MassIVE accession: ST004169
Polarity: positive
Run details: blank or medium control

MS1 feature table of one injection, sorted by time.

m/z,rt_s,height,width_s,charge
195.101,885,1.3e4,14,-
155.056,887,1.4e4,14,-
127.075,887,1.4e4,71,-
249.960,887,1.3e4,12,-
133.076,887,1.1e4,24,-
223.169,887,1.1e4,18,-
205.086,889,1.4e4,85,-
272.185,889,1.2e4,57,-
179.118,889,9.0e3,24,-
118.083,891,2.4e4,28,-
125.082,891,1.2e4,41,-
162.076,891,1.2e4,21,-
164.970,891,1.2e4,71,-
152.100,891,1.0e4,45,-
123.037,891,8.2e3,29,-
143.107,893,1.3e4,30,-
215.094,893,1.2e4,23,-
275.090,893,9.3e3,12,-
72.081,895,9.4e4,34,-
111.044,895,1.5e4,77,-
193.122,895,1.2e4,28,-
103.131,895,8.2e3,12,-
122.006,897,3.8e4,600,-
139.075,897,3.7e4,26,-
210.930,897,1.3e4,53,-
165.990,897,1.2e4,69,-
241.143,897,1.1e4,25,-
159.157,897,1.0e4,27,-
178.086,899,1.0e4,20,-
179.064,899,8.5e3,12,-
212.164,901,1.5e4,10,-
222.950,901,1.1e4,37,-
129.091,903,8.1e3,26,-
260.149,905,1.8e4,79,-
70.066,905,1.5e4,371,-
167.101,905,1.3e4,23,-
212.024,905,1.1e4,17,-
119.061,905,1.1e4,37,-
255.159,905,1.1e4,21,-
89.116,905,9.7e3,31,-
